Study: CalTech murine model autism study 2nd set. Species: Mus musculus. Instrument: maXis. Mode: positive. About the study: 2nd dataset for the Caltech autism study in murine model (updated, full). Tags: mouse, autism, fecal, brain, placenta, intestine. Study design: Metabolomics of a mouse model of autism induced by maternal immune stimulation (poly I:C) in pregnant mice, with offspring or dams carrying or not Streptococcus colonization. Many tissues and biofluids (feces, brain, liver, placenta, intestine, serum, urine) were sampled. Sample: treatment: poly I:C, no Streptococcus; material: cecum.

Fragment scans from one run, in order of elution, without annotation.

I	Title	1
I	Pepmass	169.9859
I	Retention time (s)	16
|| MZ || intensity ||
|| 100.0779 || 7 ||
|| 110.0103 || 8 ||
|| 110.0645 || 6 ||
|| 112.9118 || 5 ||
|| 129.0168 || 6 ||
|| 151.0336 || 4 ||
|| 152.0271 || 5 ||
|| 152.0779 || 14 ||
|| 155.1554 || 5 ||
|| 169.9879 || 100 ||
END

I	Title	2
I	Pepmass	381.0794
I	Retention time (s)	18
|| MZ || intensity ||
|| 137.0494 || 14 ||
|| 185.9639 || 10 ||
|| 187.0596 || 12 ||
|| 187.1141 || 11 ||
|| 200.0739 || 15 ||
|| 203.0515 || 16 ||
|| 217.0671 || 47 ||
|| 220.0707 || 13 ||
|| 234.0104 || 11 ||
|| 244.0838 || 15 ||
|| 258.0799 || 10 ||
|| 379.1219 || 100 ||
|| 379.1981 || 21 ||
|| 381.0788 || 93 ||
END

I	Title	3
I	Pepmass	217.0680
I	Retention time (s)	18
|| MZ || intensity ||
|| 84.0825 || 2 ||
|| 116.0714 || 3 ||
|| 118.0852 || 2 ||
|| 128.1115 || 3 ||
|| 130.0862 || 2 ||
|| 134.9913 || 2 ||
|| 148.0600 || 2 ||
|| 156.1110 || 2 ||
|| 165.1029 || 2 ||
|| 173.1195 || 2 ||
|| 181.0921 || 2 ||
|| 188.0424 || 2 ||
|| 199.1806 || 4 ||
|| 217.0683 || 100 ||
END

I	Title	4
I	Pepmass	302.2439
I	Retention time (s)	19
|| MZ || intensity ||
|| 84.0841 || 4 ||
|| 86.0955 || 4 ||
|| 129.1013 || 3 ||
|| 152.0677 || 4 ||
|| 156.1008 || 3 ||
|| 184.0985 || 9 ||
|| 199.1444 || 8 ||
|| 243.1697 || 100 ||
|| 244.1790 || 4 ||
|| 284.1553 || 3 ||
|| 300.1620 || 8 ||
|| 300.1896 || 9 ||
|| 302.2452 || 37 ||
END

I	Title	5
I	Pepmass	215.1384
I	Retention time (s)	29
|| MZ || intensity ||
|| 110.0729 || 10 ||
|| 116.0703 || 8 ||
|| 129.1043 || 12 ||
|| 135.0836 || 9 ||
|| 147.1095 || 9 ||
|| 151.0902 || 11 ||
|| 152.0699 || 12 ||
|| 154.0739 || 9 ||
|| 170.0865 || 8 ||
|| 184.0094 || 9 ||
|| 189.0628 || 8 ||
|| 198.0746 || 14 ||
|| 198.1596 || 7 ||
|| 215.1409 || 100 ||
END

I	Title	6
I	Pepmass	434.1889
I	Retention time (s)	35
|| MZ || intensity ||
|| 116.0661 || 3 ||
|| 127.0869 || 4 ||
|| 129.0988 || 3 ||
|| 137.0468 || 11 ||
|| 166.0807 || 3 ||
|| 169.0955 || 8 ||
|| 189.1234 || 3 ||
|| 198.0736 || 3 ||
|| 201.0669 || 6 ||
|| 269.0825 || 5 ||
|| 323.1556 || 6 ||
|| 392.1748 || 7 ||
|| 432.2418 || 9 ||
|| 434.1904 || 100 ||
END

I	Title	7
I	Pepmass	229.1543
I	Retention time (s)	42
|| MZ || intensity ||
|| 86.0975 || 100 ||
|| 97.0631 || 12 ||
|| 116.0695 || 12 ||
|| 126.1038 || 14 ||
|| 146.9647 || 15 ||
|| 155.1135 || 13 ||
|| 183.0895 || 14 ||
|| 183.1161 || 16 ||
|| 184.0978 || 16 ||
|| 186.0906 || 16 ||
|| 187.1075 || 18 ||
|| 194.0172 || 12 ||
|| 212.0954 || 21 ||
|| 229.1569 || 72 ||
END

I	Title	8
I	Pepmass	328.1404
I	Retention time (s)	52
|| MZ || intensity ||
|| 136.0788 || 21 ||
|| 166.0816 || 23 ||
|| 211.0933 || 14 ||
|| 244.0993 || 16 ||
|| 288.0731 || 15 ||
|| 292.1174 || 33 ||
|| 310.1283 || 100 ||
|| 311.1250 || 17 ||
|| 313.1291 || 19 ||
|| 313.1978 || 20 ||
|| 326.1403 || 34 ||
|| 326.1654 || 29 ||
|| 326.2135 || 15 ||
|| 328.1411 || 71 ||
END

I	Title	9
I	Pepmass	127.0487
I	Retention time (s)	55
|| MZ || intensity ||
|| 99.0039 || 7 ||
|| 102.9665 || 13 ||
|| 109.0270 || 20 ||
|| 127.0485 || 100 ||
END

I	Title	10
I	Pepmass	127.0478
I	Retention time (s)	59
|| MZ || intensity ||
|| 84.0445 || 12 ||
|| 84.9600 || 10 ||
|| 98.0618 || 9 ||
|| 109.0296 || 20 ||
|| 127.0490 || 100 ||
END

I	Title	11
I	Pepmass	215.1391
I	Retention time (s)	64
|| MZ || intensity ||
|| 100.9756 || 10 ||
|| 116.0699 || 100 ||
|| 121.0656 || 15 ||
|| 142.0865 || 12 ||
|| 146.9984 || 11 ||
|| 155.0683 || 10 ||
|| 175.0720 || 11 ||
|| 182.1206 || 12 ||
|| 183.9477 || 10 ||
|| 187.0515 || 10 ||
|| 189.0701 || 10 ||
|| 197.0852 || 12 ||
|| 198.0737 || 30 ||
|| 215.1373 || 80 ||
END

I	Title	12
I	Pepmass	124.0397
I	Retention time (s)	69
|| MZ || intensity ||
|| 123.0375 || 4 ||
|| 123.0512 || 12 ||
|| 123.9678 || 8 ||
|| 124.0391 || 100 ||
|| 124.0597 || 11 ||
|| 124.0869 || 7 ||
END

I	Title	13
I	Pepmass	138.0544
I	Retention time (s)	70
|| MZ || intensity ||
|| 95.0432 || 7 ||
|| 96.0814 || 8 ||
|| 119.0492 || 6 ||
|| 121.1040 || 8 ||
|| 138.0534 || 100 ||
END

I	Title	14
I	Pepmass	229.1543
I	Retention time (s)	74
|| MZ || intensity ||
|| 84.0817 || 10 ||
|| 86.0973 || 46 ||
|| 112.8556 || 10 ||
|| 129.1079 || 10 ||
|| 133.0304 || 30 ||
|| 136.9475 || 9 ||
|| 140.0543 || 9 ||
|| 143.1260 || 13 ||
|| 163.9443 || 10 ||
|| 189.0921 || 8 ||
|| 200.1446 || 12 ||
|| 206.9612 || 8 ||
|| 211.2554 || 8 ||
|| 229.1526 || 100 ||
END

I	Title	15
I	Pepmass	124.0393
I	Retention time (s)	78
|| MZ || intensity ||
|| 80.0518 || 6 ||
|| 124.0395 || 100 ||
END

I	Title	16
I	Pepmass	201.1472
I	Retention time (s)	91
|| MZ || intensity ||
|| 82.0689 || 23 ||
|| 86.0977 || 86 ||
|| 87.1005 || 14 ||
|| 114.0635 || 17 ||
|| 117.0772 || 15 ||
|| 122.0627 || 17 ||
|| 123.0239 || 15 ||
|| 132.1028 || 17 ||
|| 154.0844 || 32 ||
|| 156.1111 || 21 ||
|| 158.0928 || 16 ||
|| 175.1183 || 64 ||
|| 178.1073 || 18 ||
|| 201.1467 || 100 ||
END

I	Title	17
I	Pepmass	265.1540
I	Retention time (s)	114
|| MZ || intensity ||
|| 86.0971 || 41 ||
|| 89.1083 || 11 ||
|| 116.0694 || 52 ||
|| 120.0799 || 71 ||
|| 121.0863 || 23 ||
|| 135.0942 || 13 ||
|| 166.0822 || 27 ||
|| 174.0883 || 15 ||
|| 218.0933 || 14 ||
|| 242.1434 || 12 ||
|| 257.1272 || 19 ||
|| 260.1916 || 12 ||
|| 263.1302 || 17 ||
|| 265.1516 || 100 ||
END

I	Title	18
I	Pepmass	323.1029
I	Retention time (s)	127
|| MZ || intensity ||
|| 162.0550 || 100 ||
|| 163.0585 || 11 ||
|| 191.0846 || 20 ||
|| 303.1368 || 6 ||
END

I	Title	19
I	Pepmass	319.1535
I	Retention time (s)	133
|| MZ || intensity ||
|| 84.0826 || 24 ||
|| 86.0956 || 100 ||
|| 120.0817 || 62 ||
|| 129.1006 || 51 ||
|| 132.0791 || 20 ||
|| 147.0805 || 28 ||
|| 147.1115 || 22 ||
|| 149.0603 || 86 ||
|| 175.1177 || 31 ||
|| 215.1176 || 20 ||
|| 283.1360 || 19 ||
|| 302.1481 || 31 ||
|| 317.1501 || 34 ||
|| 317.2060 || 77 ||
END

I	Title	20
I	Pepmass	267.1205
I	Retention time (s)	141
|| MZ || intensity ||
|| 121.0636 || 12 ||
|| 122.0700 || 14 ||
|| 128.0695 || 13 ||
|| 137.1132 || 11 ||
|| 163.1201 || 14 ||
|| 166.1257 || 11 ||
|| 179.0768 || 12 ||
|| 184.0816 || 17 ||
|| 207.0808 || 14 ||
|| 210.1406 || 10 ||
|| 243.1144 || 11 ||
|| 251.1062 || 12 ||
|| 265.1031 || 15 ||
|| 267.1221 || 100 ||
END

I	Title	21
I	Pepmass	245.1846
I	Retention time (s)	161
|| MZ || intensity ||
|| 86.0969 || 100 ||
|| 130.0643 || 4 ||
|| 131.0828 || 6 ||
|| 132.1033 || 10 ||
|| 135.1146 || 7 ||
|| 153.0925 || 4 ||
|| 163.1525 || 7 ||
|| 187.0401 || 4 ||
|| 199.1081 || 4 ||
|| 209.1551 || 10 ||
|| 221.1538 || 6 ||
|| 227.1614 || 8 ||
|| 230.7936 || 4 ||
|| 245.1862 || 65 ||
END

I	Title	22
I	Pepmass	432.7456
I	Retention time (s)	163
|| MZ || intensity ||
|| 86.0975 || 100 ||
|| 120.0818 || 38 ||
|| 130.0848 || 42 ||
|| 136.0759 || 38 ||
|| 159.0901 || 40 ||
|| 201.1224 || 45 ||
|| 231.1707 || 57 ||
|| 273.1330 || 32 ||
|| 287.1736 || 33 ||
|| 300.1887 || 44 ||
|| 430.1994 || 38 ||
|| 430.2594 || 35 ||
|| 431.1914 || 54 ||
|| 432.7398 || 86 ||
END

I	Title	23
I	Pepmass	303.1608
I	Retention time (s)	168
|| MZ || intensity ||
|| 84.0820 || 8 ||
|| 124.0752 || 11 ||
|| 128.0624 || 8 ||
|| 133.0650 || 100 ||
|| 145.0649 || 8 ||
|| 147.0787 || 11 ||
|| 173.0984 || 18 ||
|| 180.1008 || 27 ||
|| 181.1090 || 9 ||
|| 192.1079 || 10 ||
|| 239.1079 || 19 ||
|| 257.0802 || 8 ||
|| 267.1392 || 16 ||
|| 268.1381 || 9 ||
END

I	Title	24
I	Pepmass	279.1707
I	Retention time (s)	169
|| MZ || intensity ||
|| 86.0975 || 81 ||
|| 120.0831 || 24 ||
|| 130.0659 || 8 ||
|| 131.0732 || 6 ||
|| 135.0778 || 7 ||
|| 137.1023 || 7 ||
|| 166.0850 || 39 ||
|| 186.0907 || 6 ||
|| 231.1116 || 100 ||
|| 232.1145 || 15 ||
|| 233.1740 || 7 ||
|| 256.1301 || 6 ||
|| 265.1831 || 7 ||
|| 279.1681 || 87 ||
END

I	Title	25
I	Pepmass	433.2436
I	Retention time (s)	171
|| MZ || intensity ||
|| 86.0971 || 36 ||
|| 120.0825 || 51 ||
|| 121.0841 || 28 ||
|| 143.1153 || 26 ||
|| 171.1118 || 20 ||
|| 180.1024 || 21 ||
|| 181.0978 || 28 ||
|| 201.1230 || 27 ||
|| 205.0933 || 22 ||
|| 229.1525 || 100 ||
|| 308.1145 || 19 ||
|| 430.7532 || 21 ||
|| 431.1905 || 50 ||
|| 431.2448 || 51 ||
END

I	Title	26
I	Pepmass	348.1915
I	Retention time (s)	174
|| MZ || intensity ||
|| 86.0969 || 39 ||
|| 121.1001 || 23 ||
|| 146.1202 || 29 ||
|| 173.1295 || 46 ||
|| 185.1373 || 23 ||
|| 229.1562 || 28 ||
|| 269.1885 || 30 ||
|| 286.1914 || 46 ||
|| 304.2021 || 45 ||
|| 305.2024 || 27 ||
|| 326.7213 || 22 ||
|| 331.1181 || 25 ||
|| 346.2026 || 28 ||
|| 348.1935 || 100 ||
END

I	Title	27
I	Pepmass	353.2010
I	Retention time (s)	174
|| MZ || intensity ||
|| 129.1000 || 22 ||
|| 134.0957 || 29 ||
|| 159.0783 || 23 ||
|| 229.1542 || 37 ||
|| 271.1693 || 20 ||
|| 289.1811 || 34 ||
|| 315.1973 || 24 ||
|| 334.2087 || 27 ||
|| 335.1832 || 100 ||
|| 335.2187 || 21 ||
|| 336.1927 || 29 ||
|| 351.1643 || 20 ||
|| 351.2189 || 80 ||
|| 353.2038 || 20 ||
END

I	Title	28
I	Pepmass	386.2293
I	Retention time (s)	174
|| MZ || intensity ||
|| 86.0960 || 99 ||
|| 120.0784 || 84 ||
|| 133.1016 || 42 ||
|| 180.0980 || 84 ||
|| 183.1105 || 34 ||
|| 237.1516 || 52 ||
|| 255.1329 || 33 ||
|| 280.1848 || 34 ||
|| 283.0973 || 37 ||
|| 330.1493 || 36 ||
|| 368.2363 || 42 ||
|| 369.1094 || 48 ||
|| 384.2030 || 100 ||
|| 384.7162 || 81 ||
END

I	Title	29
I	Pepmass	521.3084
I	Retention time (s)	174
|| MZ || intensity ||
|| 86.0955 || 100 ||
|| 120.0805 || 92 ||
|| 129.1033 || 42 ||
|| 171.1131 || 53 ||
|| 180.1012 || 48 ||
|| 197.1305 || 51 ||
|| 215.1411 || 54 ||
|| 277.1153 || 41 ||
|| 303.1436 || 48 ||
|| 518.1802 || 61 ||
|| 518.2523 || 89 ||
|| 519.2117 || 44 ||
|| 519.2554 || 60 ||
|| 519.2805 || 69 ||
END

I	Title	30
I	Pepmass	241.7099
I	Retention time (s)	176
|| MZ || intensity ||
|| 83.0875 || 38 ||
|| 119.0852 || 57 ||
|| 131.0807 || 69 ||
|| 153.1361 || 43 ||
|| 154.1230 || 41 ||
|| 159.1174 || 83 ||
|| 160.1222 || 43 ||
|| 193.0613 || 48 ||
|| 194.1726 || 53 ||
|| 213.1655 || 43 ||
|| 223.1265 || 38 ||
|| 223.1570 || 41 ||
|| 233.0913 || 59 ||
|| 233.1959 || 100 ||
END
